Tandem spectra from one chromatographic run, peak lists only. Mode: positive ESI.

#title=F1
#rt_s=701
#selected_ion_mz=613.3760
ProductMz|abundance
613.3799|100
473.3386|12
585.3171|6
117.0922|6
322.2475|5
575.0883|5
385.0918|5
391.2090|5
353.2244|4
117.0343|4
175.1280|4
283.2589|4
577.3912|4
476.4969|4
586.7021|4
348.8957|4
506.3056|4
133.0859|4
$$$$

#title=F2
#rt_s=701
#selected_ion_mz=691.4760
ProductMz|abundance
551.5232|100
649.4235|100
339.2463|95
652.8834|77
159.1132|67
481.8411|67
311.1994|65
321.2524|65
119.0897|63
175.1320|62
436.2828|62
350.3095|53
638.4091|50
656.4713|50
237.1561|48
629.3022|48
493.7089|45
511.3424|45
$$$$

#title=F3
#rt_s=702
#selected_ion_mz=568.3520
ProductMz|abundance
557.8735|100
101.1000|57
309.6616|49
133.0858|48
516.8159|48
442.2746|47
179.1123|43
391.3716|41
362.2687|40
114.0791|38
123.1190|38
229.1958|38
518.4465|38
273.0954|36
484.1253|35
555.1265|35
213.1529|34
385.3087|34
$$$$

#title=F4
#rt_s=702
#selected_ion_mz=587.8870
ProductMz|abundance
531.3449|100
313.2093|83
587.8893|69
172.0648|67
283.2638|61
489.8153|60
441.3097|54
547.1971|54
459.3452|45
548.3586|45
547.2133|43
357.1600|38
59.0542|37
$$$$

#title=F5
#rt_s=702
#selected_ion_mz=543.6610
ProductMz|abundance
333.1857|100
255.1805|96
81.0299|94
305.1083|94
347.8296|91
469.3169|85
207.0806|81
427.2212|77
244.2241|74
504.3880|70
241.2141|68
434.4364|68
485.2644|66
511.3848|66
151.1152|64
391.2326|64
200.1168|62
$$$$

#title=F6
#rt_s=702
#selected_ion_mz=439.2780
ProductMz|abundance
358.3321|100
350.0631|99
147.1248|91
327.1413|83
171.1183|71
67.0704|68
403.3737|63
399.2934|57
188.1032|54
219.1781|47
354.0786|43
271.1312|39
284.1721|39
121.0255|38
338.2070|37
341.7405|37
151.1474|36
306.2520|36
$$$$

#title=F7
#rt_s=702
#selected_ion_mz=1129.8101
ProductMz|abundance
1063.5627|100
1125.8698|94
1032.8176|55
896.1576|52
1125.0271|48
926.7797|43
706.6773|37
643.5164|29
998.3404|29
1118.3804|29
641.7829|28
885.8962|28
702.7361|24
1005.7097|23
530.2358|21
1008.5552|20
1047.9128|20
1093.6191|20
$$$$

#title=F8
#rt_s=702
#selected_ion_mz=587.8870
ProductMz|abundance
283.2610|100
531.3206|90
131.0693|59
115.0795|52
423.2666|47
273.2010|46
419.2228|43
233.1781|42
133.0807|34
547.2863|33
$$$$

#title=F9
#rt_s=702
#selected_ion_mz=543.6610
ProductMz|abundance
446.3528|100
307.1208|97
283.2671|88
416.8995|88
487.2875|78
427.2280|75
498.4124|75
427.2041|65
174.0332|63
377.2164|60
359.2110|57
372.2407|57
312.9167|55
399.0360|55
367.8894|52
399.1396|52
99.0852|50
424.1700|50
$$$$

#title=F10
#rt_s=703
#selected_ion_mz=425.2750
ProductMz|abundance
384.2412|100
385.2710|91
256.1758|88
315.1255|65
385.1852|62
267.2112|55
365.2573|55
407.3324|55
380.3895|51
250.1676|43
407.1454|43
109.1007|42
298.8234|40
119.0901|38
390.3085|38
175.1588|37
277.2819|37
313.2907|37
$$$$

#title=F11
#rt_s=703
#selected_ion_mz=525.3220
ProductMz|abundance
104.0865|100
89.0618|79
508.3889|67
299.2602|55
508.4204|47
224.1620|46
166.9897|44
485.3214|40
96.0803|37
224.1806|37
398.2289|35
205.0869|34
172.1051|32
263.9896|32
283.2688|32
386.1775|32
168.0693|30
431.3750|30
$$$$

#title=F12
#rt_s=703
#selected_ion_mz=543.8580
ProductMz|abundance
463.1895|100
283.2629|98
421.1228|95
151.1588|67
59.0479|58
487.3234|57
117.0920|56
419.2571|53
157.1210|50
391.2314|39
352.2114|38
242.2924|36
$$$$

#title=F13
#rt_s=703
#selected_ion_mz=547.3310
ProductMz|abundance
529.0163|100
417.3705|53
503.5272|49
87.0820|45
363.1979|45
389.2320|44
483.2543|41
436.3276|37
321.1609|36
219.0979|34
252.0497|34
528.6562|34
133.0876|32
397.3711|32
489.3698|31
127.0682|29
261.1447|29
525.8305|29
$$$$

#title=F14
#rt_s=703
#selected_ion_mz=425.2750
ProductMz|abundance
408.2667|100
385.1939|99
385.2642|89
385.2295|57
301.1429|51
145.1098|41
326.1818|41
170.9528|38
384.2491|35
425.2692|35
177.0300|33
133.0894|32
182.1176|32
189.0182|32
99.0465|31
157.0632|31
408.2357|31
212.1127|30
$$$$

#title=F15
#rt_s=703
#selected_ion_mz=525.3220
ProductMz|abundance
525.3285|100
397.2921|9
133.0905|7
143.1141|4
309.1968|4
443.4321|3
454.3481|3
142.0951|3
164.9736|3
508.3996|3
219.1591|2
508.4474|2
488.2129|2
265.0868|2
464.0811|2
483.4175|2
156.1015|2
508.4218|2
$$$$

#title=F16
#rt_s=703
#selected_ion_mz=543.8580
ProductMz|abundance
283.2672|100
459.2416|45
416.7165|41
486.4445|36
501.3943|36
284.2696|35
233.1857|32
463.1975|29
502.4292|29
321.2811|28
461.4486|27
367.2848|25
414.1474|25
424.9310|25
500.4914|25
467.3407|23
411.2752|23
$$$$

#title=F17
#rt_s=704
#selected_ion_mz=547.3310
ProductMz|abundance
389.2142|100
307.1674|53
521.3607|44
407.0338|38
288.2449|37
498.7385|36
529.4269|35
235.0962|32
270.8073|31
101.0637|28
264.9393|28
507.3477|28
152.1068|27
306.1298|27
233.1715|25
349.3293|24
381.0956|24
182.0189|23
$$$$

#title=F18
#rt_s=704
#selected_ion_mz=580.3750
ProductMz|abundance
439.3806|100
440.3820|27
101.0640|11
312.2015|6
170.1555|6
127.1157|6
370.0477|5
580.3819|5
133.0900|4
267.2661|4
268.2696|4
459.4264|3
95.0870|3
109.1054|3
109.0989|3
101.0542|3
431.3247|3
517.3417|3
$$$$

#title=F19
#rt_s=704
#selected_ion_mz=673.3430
ProductMz|abundance
246.1965|100
149.1039|70
133.0891|37
589.0987|37
495.8259|36
463.1183|35
573.1353|32
505.3608|31
473.3331|30
576.3384|26
413.3224|25
539.9830|23
416.1010|23
485.3905|23
180.1018|22
518.8206|22
614.3852|22
632.9136|22
$$$$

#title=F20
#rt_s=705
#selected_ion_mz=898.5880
ProductMz|abundance
898.5924|100
635.3715|2
637.9868|2
178.1348|2
645.5016|2
728.4070|2
646.3159|2
566.1898|1
229.7786|1
764.3984|1
873.7473|1
244.1618|1
546.4138|1
475.2347|1
758.3215|1
883.5101|1
695.3768|1
827.6337|1
$$$$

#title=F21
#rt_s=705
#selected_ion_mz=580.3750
ProductMz|abundance
439.3787|100
440.3738|13
580.3730|10
566.8625|9
101.0581|7
558.3679|6
429.2912|6
541.8585|5
429.2076|4
109.1005|3
268.1198|3
309.1985|3
543.3449|3
85.0985|3
493.2681|3
562.4163|3
128.1201|3
522.1407|3
$$$$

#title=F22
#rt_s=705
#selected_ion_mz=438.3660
ProductMz|abundance
320.3096|100
320.2837|60
83.0904|49
239.1435|41
239.2461|39
244.1745|38
149.0198|37
149.1428|33
370.3505|33
267.1219|32
438.3703|30
109.1012|28
307.0312|28
321.2878|27
120.0092|27
152.1520|27
405.2384|25
178.0260|24
$$$$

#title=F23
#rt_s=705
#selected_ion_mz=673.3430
ProductMz|abundance
429.2837|100
633.3718|78
480.3429|65
626.3068|65
133.0956|60
186.1253|60
203.1699|60
493.2885|54
570.3977|54
533.3806|52
592.9450|52
642.9449|52
131.0907|51
163.0834|51
545.3163|48
479.9819|46
245.1572|44
237.1121|41
$$$$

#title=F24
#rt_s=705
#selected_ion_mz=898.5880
ProductMz|abundance
867.4640|100
241.1739|93
367.1728|85
427.2169|75
717.8766|74
723.3740|66
835.9503|64
704.8450|62
896.6553|62
762.9926|49
675.8760|48
705.2878|44
447.3795|43
392.9622|41
672.8422|41
563.3701|38
91.0624|34
362.6744|34
$$$$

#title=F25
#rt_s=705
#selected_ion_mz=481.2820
ProductMz|abundance
468.3197|100
89.0596|93
441.3055|89
162.0630|68
123.0879|65
318.1613|65
435.2413|65
432.7170|63
305.2939|62
340.2285|58
334.2919|52
79.0528|50
205.9734|50
318.1752|50
206.0355|47
208.0446|47
267.0766|47
67.0565|45
$$$$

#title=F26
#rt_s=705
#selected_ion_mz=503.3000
ProductMz|abundance
463.2711|100
463.3021|68
457.3557|42
279.0455|40
421.1926|40
263.1082|39
463.1975|38
277.1666|38
325.2736|37
176.1175|34
264.1729|33
369.2373|33
260.1386|32
313.1660|31
95.0873|28
246.8988|28
393.1801|27
231.2017|26
$$$$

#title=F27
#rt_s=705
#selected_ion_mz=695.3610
ProductMz|abundance
695.3701|100
678.4039|4
459.7238|3
303.2906|3
429.1746|3
682.3102|3
417.3466|2
133.0930|2
205.1874|2
160.0782|2
339.2263|2
470.3208|2
585.3290|2
649.3742|2
201.1232|2
650.3353|2
465.7940|2
678.5955|2
$$$$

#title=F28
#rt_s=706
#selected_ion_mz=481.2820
ProductMz|abundance
441.3024|100
89.0648|66
176.1633|48
103.0385|39
96.9250|37
318.1618|36
157.0720|35
255.2126|34
311.2418|31
388.6938|30
147.1202|29
119.0897|28
224.0278|28
409.1721|28
464.2645|28
380.0555|27
464.3725|27
353.1782|26
$$$$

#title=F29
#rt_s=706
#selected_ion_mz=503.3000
ProductMz|abundance
463.2005|100
421.1986|69
112.1127|57
85.0694|51
463.3389|46
349.2698|36
59.0561|32
463.2888|32
59.0489|31
125.1006|29
231.1839|27
422.3259|27
443.1835|26
481.7985|26
125.0555|24
253.1763|23
306.0931|23
357.1298|23
$$$$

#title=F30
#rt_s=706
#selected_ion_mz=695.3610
ProductMz|abundance
676.0947|100
681.7341|77
259.1725|60
692.1777|57
427.1295|56
371.3297|40
133.0852|39
515.4713|38
178.1079|34
477.3178|31
246.1812|30
443.8863|30
479.2876|30
636.8432|30
313.2803|29
612.8729|29
687.9890|29
125.0957|28
$$$$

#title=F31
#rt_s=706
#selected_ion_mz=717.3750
ProductMz|abundance
576.5089|100
577.5156|82
532.1917|81
602.0527|73
103.0746|66
694.7834|66
563.4969|57
369.1921|55
576.0292|54
528.6649|52
557.2471|51
702.6990|51
231.1739|49
276.1372|49
398.0237|49
303.9474|48
225.1366|46
524.3848|46
$$$$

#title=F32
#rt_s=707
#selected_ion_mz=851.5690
ProductMz|abundance
851.5706|100
427.2233|3
618.4070|3
431.2249|3
791.8499|3
667.4302|3
453.1154|2
734.4929|2
173.1267|2
809.5524|2
281.6965|2
644.4790|2
140.0740|1
291.6995|1
503.3351|1
585.3680|1
652.5933|1
208.1357|1
$$$$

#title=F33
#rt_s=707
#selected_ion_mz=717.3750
ProductMz|abundance
582.7551|100
577.5394|83
177.1221|57
678.3709|54
563.4897|43
629.9180|43
693.1172|43
673.4105|41
658.6559|37
534.3459|33
395.2323|32
473.3401|32
531.0911|32
539.2837|30
189.0556|28
485.6856|28
592.8228|28
134.1030|27
$$$$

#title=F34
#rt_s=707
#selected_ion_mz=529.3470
ProductMz|abundance
378.2384|100
501.2817|82
100.1221|79
488.3680|70
471.3715|65
194.1159|58
375.7553|55
441.0656|47
187.1145|45
513.5063|42
439.3977|41
181.1066|39
473.2508|39
512.2631|39
311.2000|38
$$$$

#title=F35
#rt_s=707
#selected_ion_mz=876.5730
ProductMz|abundance
876.5718|100
188.1127|10
733.4580|8
549.4287|6
195.1354|5
750.4165|4
814.9855|3
177.1165|3
415.2096|3
703.4650|3
445.1433|2
537.3795|2
810.4990|2
146.1261|2
176.1376|2
243.2220|2
309.1907|2
688.2977|2
$$$$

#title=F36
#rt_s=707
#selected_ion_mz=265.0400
ProductMz|abundance
149.0281|100
223.9754|84
150.0305|73
95.0846|56
236.1377|47
209.1222|47
149.0198|47
69.0758|31
93.0674|31
223.1355|31
79.0515|29
121.0252|26
104.1110|26
222.1378|24
98.1044|22
121.0319|21
207.1108|21
250.1631|21
$$$$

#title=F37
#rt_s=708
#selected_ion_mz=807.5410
ProductMz|abundance
807.5381|100
592.0663|3
268.2716|3
688.9993|2
535.3536|2
207.1626|2
784.9745|2
216.1392|1
453.3144|1
627.3281|1
587.8272|1
396.2182|1
557.0709|1
756.0250|1
634.5063|1
712.4310|1
704.1746|1
117.0572|1
$$$$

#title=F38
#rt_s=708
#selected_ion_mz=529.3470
ProductMz|abundance
529.3400|100
508.3123|9
145.1060|5
233.0981|4
129.0264|4
190.1276|4
445.0918|4
511.4101|4
196.0732|3
343.0519|3
360.9140|3
367.2483|3
440.3332|3
$$$$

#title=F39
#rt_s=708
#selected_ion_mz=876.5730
ProductMz|abundance
876.5764|100
767.5980|4
668.5261|3
757.6348|3
830.4694|3
257.2625|3
233.1786|2
203.1708|2
791.4248|2
553.2106|2
459.1580|2
169.2005|2
654.3618|2
784.4839|2
608.3480|2
492.7428|1
517.0984|1
735.4939|1
$$$$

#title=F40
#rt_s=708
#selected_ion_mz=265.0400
ProductMz|abundance
149.0229|100
223.1386|33
250.1545|29
209.1258|24
95.0845|23
176.8151|21
81.0675|20
97.0834|16
121.0300|16
195.1024|15
207.0656|15
234.1181|14
121.0982|13
161.1324|13
121.0390|13
124.0848|13
93.0720|12
109.0997|12
$$$$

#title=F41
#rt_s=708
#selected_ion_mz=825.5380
ProductMz|abundance
825.5384|100
559.6137|5
777.9838|3
808.3375|2
681.3915|2
777.4869|2
363.2803|2
780.9367|1
98.9277|1
518.5004|1
251.8469|1
481.6719|1
776.9706|1
184.0799|1
374.2304|1
539.1163|1
806.0058|1
819.7164|1
$$$$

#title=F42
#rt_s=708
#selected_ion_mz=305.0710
ProductMz|abundance
246.2350|100
152.0392|88
236.1530|75
263.2292|74
129.0170|67
234.1427|67
262.1546|67
249.1609|61
116.0480|58
131.0864|51
154.9713|49
171.1198|47
135.0834|46
193.0678|46
109.0666|44
207.1147|42
260.1145|42
277.2799|42
$$$$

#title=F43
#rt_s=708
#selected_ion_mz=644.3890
ProductMz|abundance
460.2944|100
428.2974|83
147.1042|81
601.4517|75
175.1378|71
478.3511|69
563.3761|69
123.0899|67
59.0545|58
361.2425|58
481.3710|58
547.3638|56
559.3186|56
607.3256|56
638.0423|56
189.0838|54
505.8198|54
560.2753|52
$$$$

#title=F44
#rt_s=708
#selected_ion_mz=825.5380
ProductMz|abundance
825.5378|100
687.0054|4
661.9009|3
155.1005|3
405.2189|3
498.4299|3
226.1712|2
776.9954|2
782.2244|2
725.3350|2
670.1068|2
783.4446|2
657.2256|2
719.9943|2
745.4532|2
138.0927|2
451.6667|2
487.3479|2
$$$$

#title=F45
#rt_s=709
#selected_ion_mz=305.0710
ProductMz|abundance
224.2074|100
141.0578|93
209.1214|84
249.1615|64
81.0692|59
172.0377|59
207.0886|57
291.1975|57
90.9730|55
149.1323|55
178.1120|55
191.0795|55
276.1860|52
105.0657|50
130.0457|48
209.1287|48
275.1260|48
277.1978|48
$$$$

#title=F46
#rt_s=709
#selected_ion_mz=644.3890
ProductMz|abundance
117.1005|100
186.0813|79
438.6638|79
613.3665|78
578.3812|59
613.7158|59
189.1346|54
241.1767|49
508.4931|49
625.7806|44
191.1403|43
309.3026|43
386.2537|43
233.1720|41
627.3582|41
626.5009|40
99.0842|38
559.3333|38
$$$$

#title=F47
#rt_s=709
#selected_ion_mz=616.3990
ProductMz|abundance
616.3958|100
584.6889|95
554.8781|51
221.1405|43
267.0176|40
101.0969|39
102.0706|38
526.3369|37
564.7308|37
584.6728|34
493.8197|32
242.2299|29
289.1559|29
543.3958|26
327.2114|25
145.0546|25
468.2230|25
231.1458|24
$$$$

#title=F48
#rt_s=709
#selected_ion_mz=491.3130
ProductMz|abundance
154.1236|100
171.1522|51
491.3159|42
154.1325|26
461.2740|19
359.2505|15
109.1063|15
129.0946|13
451.2693|13
171.1615|13
329.3346|12
373.1140|12
311.1643|11
429.3781|11
450.3449|11
262.2113|11
302.8040|11
217.0826|10
$$$$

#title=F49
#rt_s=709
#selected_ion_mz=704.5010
ProductMz|abundance
563.5168|100
563.4945|98
564.5055|83
666.4166|37
565.2825|29
589.2975|23
117.0896|19
676.4152|19
90.0245|17
507.2706|17
141.0963|16
686.4613|15
331.7356|15
687.3755|14
103.0826|13
629.1838|13
379.2210|12
659.3705|12
$$$$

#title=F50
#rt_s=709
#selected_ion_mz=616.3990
ProductMz|abundance
371.1256|100
292.1397|80
556.4380|69
177.1139|61
525.3167|59
597.3719|58
210.1509|57
100.1171|55
588.6474|53
552.6753|49
207.0726|47
559.3364|46
392.8905|45
508.5752|45
551.4008|45
610.7195|45
117.0950|43
210.9269|41
$$$$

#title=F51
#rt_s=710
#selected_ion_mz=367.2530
ProductMz|abundance
253.1706|100
321.1786|59
83.0896|46
222.0321|38
297.1819|36
256.2078|33
228.1550|31
105.0676|30
301.1486|28
107.9697|27
119.9651|27
164.1405|26
231.0232|26
248.1676|24
265.1012|24
321.1862|24
119.0845|23
215.0280|23
$$$$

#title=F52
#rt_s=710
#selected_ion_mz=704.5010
ProductMz|abundance
563.5015|100
564.5301|32
564.5019|31
655.7669|26
325.2720|16
378.1842|12
283.1766|10
281.1624|8
101.0978|8
392.3433|8
334.2459|7
618.1895|6
437.0382|6
454.2932|5
336.2215|5
637.2613|5
445.2872|5
570.0002|5
$$$$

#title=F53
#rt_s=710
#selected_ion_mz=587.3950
ProductMz|abundance
554.8748|100
554.3777|91
554.3603|58
131.0731|38
547.2703|37
159.1436|36
546.3658|29
316.9785|28
559.6420|27
$$$$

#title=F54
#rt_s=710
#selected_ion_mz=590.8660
ProductMz|abundance
554.8606|100
554.8784|98
555.3986|66
117.0893|65
569.3141|52
300.2093|51
327.2126|50
554.9061|46
100.1114|45
435.1361|45
561.3624|45
309.3203|41
89.0632|41
474.2037|41
488.3186|41
551.8640|40
461.3864|34
530.6958|33
$$$$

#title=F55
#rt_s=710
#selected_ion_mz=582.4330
ProductMz|abundance
283.2650|100
284.2696|21
554.3731|20
284.2780|7
141.1150|6
582.4399|6
558.0263|5
554.3411|5
554.8652|4
137.1284|4
133.0902|4
496.3420|4
554.8837|4
100.1120|4
281.1754|4
89.0592|3
284.2482|3
565.2962|3
$$$$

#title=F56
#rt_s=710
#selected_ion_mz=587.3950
ProductMz|abundance
554.3664|100
554.8644|45
131.0684|19
247.0629|15
583.8256|13
159.1383|13
178.1305|12
553.8875|11
205.0947|11
212.9864|11
152.0583|11
207.0753|10
403.2387|10
$$$$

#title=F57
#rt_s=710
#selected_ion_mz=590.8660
ProductMz|abundance
554.8777|100
554.3825|46
554.3622|39
282.1916|35
554.8624|30
101.0619|29
281.2923|29
133.0965|21
295.1832|19
309.3219|17
282.2833|16
555.3708|13
503.4600|13
309.3409|12
551.3793|12
572.3477|12
474.3047|11
$$$$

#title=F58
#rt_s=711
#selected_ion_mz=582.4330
ProductMz|abundance
283.2668|100
284.2716|25
554.3765|23
554.8770|20
565.4409|11
554.3546|10
187.1116|8
564.5682|8
209.1441|8
542.3244|7
554.2221|7
547.4396|6
519.6949|6
133.0854|6
563.3655|6
555.3439|6
222.9402|6
237.0121|6
$$$$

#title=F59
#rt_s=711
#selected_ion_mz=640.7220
ProductMz|abundance
283.2687|100
311.3010|45
133.0856|43
614.3680|39
622.4424|34
515.1443|32
311.2805|30
448.2608|28
140.0719|26
463.1914|26
147.1113|24
163.1541|24
595.3950|24
414.2172|23
415.2535|23
519.2787|23
589.3051|23
618.6736|23
$$$$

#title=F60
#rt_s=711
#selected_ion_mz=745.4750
ProductMz|abundance
627.4351|100
618.3409|84
465.3642|80
708.6668|76
551.4961|73
233.1807|71
560.3902|71
713.1232|71
619.9066|69
604.4642|67
462.3558|61
727.5034|61
133.0901|59
586.1878|59
694.7291|59
727.5449|57
105.0893|55
168.0654|55
$$$$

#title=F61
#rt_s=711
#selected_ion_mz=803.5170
ProductMz|abundance
803.5178|100
754.4728|6
754.9631|6
395.2220|4
496.3344|3
568.1704|3
555.8986|2
87.0431|2
720.9367|2
175.1357|2
601.7296|2
661.4622|2
679.4491|2
736.0812|2
99.0767|2
417.2617|2
790.3480|2
615.1287|2
$$$$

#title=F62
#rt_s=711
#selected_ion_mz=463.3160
ProductMz|abundance
363.3403|100
422.2768|76
289.1260|65
225.0495|58
335.1278|58
395.2354|58
112.1221|57
126.0299|56
301.1995|54
221.2240|51
122.0688|49
178.0943|48
403.2875|48
176.1456|46
177.1692|42
333.2665|40
177.1076|39
85.1104|38
$$$$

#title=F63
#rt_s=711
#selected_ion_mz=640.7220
ProductMz|abundance
283.2677|100
200.1517|25
594.3066|24
249.7969|21
283.2845|18
186.1220|17
252.1767|16
610.8298|16
165.1525|14
284.2694|14
201.1263|13
526.4734|13
601.2440|13
297.2893|13
599.3926|13
299.2943|12
512.4359|12
577.3700|12
$$$$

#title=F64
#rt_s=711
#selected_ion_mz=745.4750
ProductMz|abundance
745.4755|100
89.0644|9
637.4067|5
186.1293|5
548.4015|5
715.4784|5
662.7009|4
687.4493|4
172.7990|3
174.0314|3
89.0608|3
731.4337|3
387.2339|3
676.3445|3
717.4839|3
85.1028|2
191.1227|2
349.2596|2
$$$$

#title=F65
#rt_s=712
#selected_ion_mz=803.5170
ProductMz|abundance
803.5273|100
579.3111|6
755.4769|6
754.9664|5
307.7543|4
755.9786|3
297.1887|3
597.3297|3
133.0887|3
581.4011|2
758.4267|2
629.4064|2
546.1428|2
644.1128|2
177.1045|2
593.2968|2
747.5748|2
83.0867|2
$$$$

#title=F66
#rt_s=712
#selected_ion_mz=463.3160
ProductMz|abundance
149.0660|100
174.0520|81
137.1371|63
364.2043|60
405.3175|57
120.0065|53
199.1518|43
237.1405|41
177.0509|39
137.0195|37
390.2841|37
89.0550|36
149.1324|34
150.0908|34
311.1369|34
320.2533|34
379.2596|34
382.8302|34
$$$$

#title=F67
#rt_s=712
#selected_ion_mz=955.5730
ProductMz|abundance
783.5531|100
817.1931|95
946.5145|94
554.3665|84
642.9120|75
580.9196|66
643.1908|66
777.5363|64
111.0835|61
579.2528|57
698.3206|57
909.4579|57
756.9603|52
856.3387|52
201.1131|50
805.4514|50
348.2535|48
932.5502|48
$$$$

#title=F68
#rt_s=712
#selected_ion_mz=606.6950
ProductMz|abundance
409.2718|100
370.2769|67
428.3737|66
545.3444|62
562.3924|45
376.1925|40
391.2938|39
423.4205|39
435.8758|35
339.2451|33
135.1188|31
589.3333|30
482.7388|29
562.4066|29
360.2209|27
263.0462|26
493.2281|26
553.4365|26
$$$$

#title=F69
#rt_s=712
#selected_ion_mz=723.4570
ProductMz|abundance
723.4565|100
694.4479|8
103.0734|6
665.4982|6
435.9809|5
69.0723|5
700.4920|5
203.1699|5
439.4048|5
692.7245|5
266.2188|4
287.1318|4
544.8418|4
710.1766|4
701.7204|4
637.1533|4
679.2916|4
692.0692|4
$$$$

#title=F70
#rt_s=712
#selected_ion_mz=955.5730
ProductMz|abundance
955.5676|100
738.7728|6
603.2518|3
656.0845|3
877.6813|3
618.8539|3
686.2903|2
920.1728|2
704.4368|2
920.9340|2
369.3207|2
706.4381|2
734.5017|2
295.2392|2
539.5626|2
910.4206|2
237.1641|2
369.2390|2
$$$$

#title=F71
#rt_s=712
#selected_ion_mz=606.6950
ProductMz|abundance
588.4978|100
519.2391|79
433.7789|70
454.3997|57
571.4457|56
103.0725|51
355.3032|51
494.4778|47
261.1381|45
184.0713|41
193.1268|41
377.2331|41
399.1510|41
480.3481|41
405.3740|40
521.3255|40
561.1448|40
585.3594|40
$$$$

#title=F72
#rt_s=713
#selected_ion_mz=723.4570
ProductMz|abundance
723.4650|100
665.3904|6
177.1158|6
147.1023|5
676.4373|5
267.1624|5
587.4747|5
688.4500|4
591.7568|4
674.8185|4
636.8299|4
373.2376|4
573.2837|4
282.1566|4
694.4689|4
700.4669|4
515.3243|3
613.1350|3
$$$$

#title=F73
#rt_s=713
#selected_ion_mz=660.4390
ProductMz|abundance
660.4319|100
422.9162|39
628.3778|36
117.0916|36
496.0974|33
621.3067|28
618.3350|27
641.0634|27
545.3487|25
574.1767|23
157.1272|23
510.3231|22
621.2335|20
628.6785|20
545.3113|19
619.3617|17
628.7191|17
312.2337|16
$$$$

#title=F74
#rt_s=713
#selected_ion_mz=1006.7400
ProductMz|abundance
1006.7300|100
101.0617|23
101.0562|16
790.9611|9
990.6937|7
714.8163|6
275.1810|6
217.1540|6
175.1413|5
333.2307|5
159.1016|4
873.5820|4
763.2999|4
972.6111|4
217.1429|3
291.2204|3
890.5575|3
989.6971|3
$$$$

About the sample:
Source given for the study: cover crops
Preparation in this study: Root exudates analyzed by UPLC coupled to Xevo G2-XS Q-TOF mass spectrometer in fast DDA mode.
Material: root exudate
Data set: CoverCrop RootExudates LCMS/MS DDA
Tags: cover crops
MassIVE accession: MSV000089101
